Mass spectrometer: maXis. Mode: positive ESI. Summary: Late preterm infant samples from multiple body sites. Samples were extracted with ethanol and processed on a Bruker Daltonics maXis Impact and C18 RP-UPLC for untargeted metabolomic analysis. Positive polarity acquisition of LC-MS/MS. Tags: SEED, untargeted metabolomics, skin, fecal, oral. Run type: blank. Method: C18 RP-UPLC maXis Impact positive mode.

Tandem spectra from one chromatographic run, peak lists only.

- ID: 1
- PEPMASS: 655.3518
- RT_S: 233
# m/z (Th)	rel_int
133.0862	45
305.1559	58
652.3416	324
652.8447	207
653.3500	96
655.3511	999

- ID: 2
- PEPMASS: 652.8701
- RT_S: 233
# m/z (Th)	rel_int
89.0607	999
133.0870	788
261.1316	534
393.2019	534
437.2214	514
481.2618	485
547.2779	377

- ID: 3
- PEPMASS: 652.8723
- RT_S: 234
# m/z (Th)	rel_int
89.0605	635
133.0849	999
137.0652	333
155.0715	465
177.1124	558
305.1553	310
337.1048	314
393.2146	418
437.2334	418
481.2586	391

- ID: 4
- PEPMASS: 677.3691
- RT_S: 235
# m/z (Th)	rel_int
133.0853	46
349.1830	44
437.2293	57
525.2900	69
674.3599	270
674.8546	183
675.3523	79
677.3636	999

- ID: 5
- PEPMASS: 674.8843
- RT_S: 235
# m/z (Th)	rel_int
89.0598	512
133.0857	999
393.2168	439
437.2438	525
481.2648	517
503.2396	382
525.2916	400

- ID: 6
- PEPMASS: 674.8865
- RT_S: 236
# m/z (Th)	rel_int
87.0454	280
89.0597	975
133.0856	999
134.0896	307
261.1288	290
287.1520	276
305.1609	439
349.1759	370
393.2150	494
437.2335	584
525.2809	615

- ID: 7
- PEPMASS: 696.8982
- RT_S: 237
# m/z (Th)	rel_int
89.0603	604
133.0850	999
166.0960	275
261.1295	413
305.1611	376
349.1890	365
437.2341	988
481.2624	358
525.2786	365

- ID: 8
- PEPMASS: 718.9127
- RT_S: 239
# m/z (Th)	rel_int
89.0593	487
131.0714	232
133.0863	999
177.1153	392
305.1577	292
393.2111	324
437.2407	435
481.2602	513

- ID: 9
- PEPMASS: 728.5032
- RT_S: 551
# m/z (Th)	rel_int
725.4899	55
728.4935	999

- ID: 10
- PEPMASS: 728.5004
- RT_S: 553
# m/z (Th)	rel_int
725.8359	59
728.4971	999

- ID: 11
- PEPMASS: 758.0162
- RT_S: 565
# m/z (Th)	rel_int
577.5262	65
756.5128	75
758.0205	999

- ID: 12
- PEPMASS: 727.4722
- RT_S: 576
# m/z (Th)	rel_int
87.0431	61
704.9880	71
727.4720	999

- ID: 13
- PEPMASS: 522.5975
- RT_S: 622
# m/z (Th)	rel_int
276.8563	50
522.5985	999

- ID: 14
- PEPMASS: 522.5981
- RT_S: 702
# m/z (Th)	rel_int
190.9000	55
522.5978	999
